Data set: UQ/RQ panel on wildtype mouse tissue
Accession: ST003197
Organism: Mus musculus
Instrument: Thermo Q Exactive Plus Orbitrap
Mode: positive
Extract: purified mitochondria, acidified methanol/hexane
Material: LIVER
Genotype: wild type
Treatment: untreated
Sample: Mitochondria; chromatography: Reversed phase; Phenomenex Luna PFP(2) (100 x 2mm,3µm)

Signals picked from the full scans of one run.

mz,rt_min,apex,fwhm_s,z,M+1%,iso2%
927.516,9.75,7.1e4,8,-,-,-
791.012,9.75,6.1e4,3,-,-,-
853.471,9.75,9.8e4,6,-,-,-
878.483,9.75,9.5e4,4,-,-,-
877.478,9.75,9.0e4,6,-,-,-
899.483,9.75,7.5e4,8,-,-,-
804.538,9.75,7.3e4,3,2,53,-
852.462,9.75,7.2e4,7,-,-,-
903.498,9.75,7.1e4,4,-,-,-
902.480,9.75,6.0e4,1,-,-,-
869.460,9.75,8.9e4,4,1,76,-
883.456,9.75,8.1e4,3,-,-,-
821.443,9.76,6.1e5,4,1,68,-
858.408,9.76,1.7e5,3,-,-,-
860.435,9.76,1.4e5,2,-,-,-
868.457,9.76,9.6e4,4,-,-,-
850.464,9.76,8.0e4,2,-,-,-
884.438,9.76,7.8e4,1,-,-,-
901.498,9.76,6.9e4,3,-,-,-
891.472,9.76,6.5e4,2,-,-,-
886.516,9.76,6.1e4,1,-,-,-
760.586,9.76,2.4e6,9,1,44,-
758.571,9.76,2.3e6,9,1,47,-
786.608,9.76,2.0e6,9,1,42,-
811.608,9.76,5.9e5,10,-,-,-
808.592,9.76,4.9e5,9,1,44,-
768.554,9.76,4.9e5,9,1,46,-
820.443,9.76,4.6e5,3,-,-,-
857.416,9.76,3.1e5,9,-,-,-
714.508,9.76,2.6e5,7,-,-,-
788.632,9.76,2.6e5,9,-,-,-
944.488,9.76,2.6e5,5,1,81,41
859.421,9.76,2.3e5,3,-,-,-
744.556,9.76,2.1e5,8,1,45,-
772.586,9.76,1.6e5,10,1,41,-
893.463,9.76,1.3e5,4,-,-,-
771.573,9.76,1.3e5,7,-,-,-
796.587,9.76,1.3e5,8,1,48,-
928.771,9.76,1.2e5,7,1,54,-
756.557,9.76,1.1e5,8,-,-,-
867.451,9.76,1.0e5,4,-,-,-
892.466,9.76,8.9e4,4,-,-,-
851.460,9.76,8.9e4,9,-,-,-
732.553,9.76,7.8e4,10,1,56,-
849.467,9.76,7.8e4,9,-,-,-
797.590,9.76,6.8e4,7,-,-,-
875.483,9.76,6.7e4,10,-,-,-
820.587,9.76,6.6e4,8,-,-,-
876.480,9.76,6.6e4,4,-,-,-
901.488,9.76,6.2e4,3,-,-,-
846.454,9.76,5.9e4,4,1,86,-
784.588,9.76,1.9e6,10,1,48,-
834.604,9.76,1.3e6,9,1,51,-
792.981,9.76,1.2e5,3,1,52,-
794.588,9.76,7.8e4,1,-,-,-
752.533,9.76,7.7e4,9,1,43,-
882.473,9.76,6.8e4,2,-,-,-
735.575,9.76,6.7e4,2,-,-,-
803.501,9.76,6.3e4,2,-,-,-
762.606,9.76,2.6e5,9,-,-,-
793.497,9.76,8.0e4,3,-,-,-
915.452,9.76,6.0e4,9,-,-,-
715.511,9.77,1.1e5,7,-,-,-
925.524,9.77,8.1e4,2,-,-,-
943.492,9.77,1.8e5,9,-,-,-
746.568,9.77,1.2e5,10,-,-,-
855.437,9.77,6.6e4,1,-,-,-
860.445,9.77,1.1e5,3,-,-,-
917.459,9.77,7.6e4,5,-,-,-
789.650,9.77,6.0e4,5,-,-,-
865.450,9.78,8.3e4,4,-,-,-
735.573,9.78,7.3e4,8,-,-,-
789.521,9.78,6.2e4,7,-,-,-
759.436,9.78,9.6e4,4,-,-,-
812.552,9.78,5.1e5,2,-,-,-
916.452,9.78,1.0e5,4,-,-,-
764.815,9.79,8.1e4,9,-,-,-
791.982,9.79,6.2e4,7,-,-,-
764.523,9.79,1.3e7,16,1,49,-
815.551,9.79,6.6e4,10,-,-,-
836.538,9.79,9.2e5,11,1,52,-
623.503,9.79,8.5e5,15,-,-,-
838.559,9.79,2.2e5,10,-,-,-
764.235,9.79,9.9e4,15,1,46,-
925.514,9.79,9.7e4,13,1,71,-
764.295,9.79,9.4e4,14,-,-,-
784.002,9.79,6.4e4,4,-,-,-
864.437,9.79,9.6e4,14,-,-,-
839.573,9.79,7.2e4,7,1,52,-
939.471,9.79,6.4e4,2,-,-,-
651.533,9.80,1.5e5,11,1,51,-
812.525,9.80,5.6e5,17,1,50,-
848.465,9.80,1.1e5,14,-,-,-
624.506,9.80,3.7e5,15,-,-,-
890.436,9.80,6.7e4,5,-,-,-
814.548,9.81,1.5e5,19,-,-,-
858.402,9.81,1.6e5,4,-,-,-
764.748,9.82,7.1e4,4,-,-,-
852.450,9.83,6.5e4,4,-,-,-
886.537,9.83,6.0e4,5,-,-,-
854.417,9.83,5.9e5,8,1,53,53
850.465,9.83,1.1e5,8,-,-,-
876.547,9.84,6.9e4,2,-,-,-
941.486,9.84,2.4e5,11,1,57,-
874.482,9.84,8.7e4,12,-,-,-
939.480,9.85,6.8e4,9,-,-,-
913.441,9.86,8.0e4,10,-,-,-
786.603,9.86,9.2e5,9,-,-,-
880.426,9.86,7.4e4,7,-,-,-
859.541,9.88,1.0e5,7,-,-,-
818.438,9.89,9.8e4,15,-,-,-
764.815,9.97,6.0e4,6,-,-,-
876.568,9.98,8.7e4,9,-,-,-
762.598,10.00,9.0e4,1,-,-,-
809.600,10.01,1.2e5,3,-,-,-
911.559,10.02,1.5e5,6,-,-,-
788.494,10.02,2.1e5,2,-,-,-
881.515,10.02,1.5e5,4,-,-,-
856.588,10.02,1.3e5,5,-,-,-
857.604,10.02,6.2e4,4,-,-,-
909.546,10.03,4.3e5,5,1,52,-
786.505,10.03,1.3e6,4,1,49,-
907.519,10.03,8.7e4,3,1,60,-
808.487,10.03,4.6e5,3,1,49,-
780.553,10.03,2.6e5,5,1,49,-
762.484,10.03,1.6e5,2,1,53,-
931.528,10.03,1.5e5,3,1,51,-
858.521,10.03,1.1e5,6,-,-,-
876.465,10.03,8.4e4,2,1,51,-
804.559,10.03,7.5e4,4,-,-,-
944.453,10.03,7.1e4,2,1,53,25
828.554,10.03,1.3e5,5,1,53,-
882.519,10.03,8.1e4,5,1,64,-
808.593,10.05,2.7e5,3,-,-,-
812.541,10.06,3.3e5,2,-,-,-
798.535,10.06,7.8e4,2,1,36,-
925.518,10.07,8.0e4,6,1,52,-
802.475,10.07,2.2e5,3,1,50,16
824.462,10.07,6.1e4,3,1,49,-
813.528,10.10,1.6e5,52,-,-,-
649.519,10.10,6.8e4,45,-,-,-
812.520,10.12,3.2e5,3,-,-,-
812.520,10.16,3.0e5,1,-,-,-
790.538,10.17,1.5e6,50,1,51,-
600.508,10.17,1.1e5,50,-,-,-
762.598,10.18,1.2e5,41,-,-,-
740.523,10.37,3.1e6,46,1,46,-
690.508,10.40,6.5e4,43,-,-,-
813.529,10.95,1.0e5,7,-,-,-
943.486,10.99,8.1e4,10,-,-,-
813.554,11.01,9.4e4,2,-,-,-
813.554,11.05,9.3e4,1,-,-,-
813.528,11.07,1.0e5,1,-,-,-
813.528,11.10,1.0e5,2,-,-,-
813.528,11.17,1.1e5,5,-,-,-
813.554,11.23,1.1e5,3,-,-,-
813.528,11.31,1.1e5,3,-,-,-
813.529,11.37,1.1e5,2,-,-,-
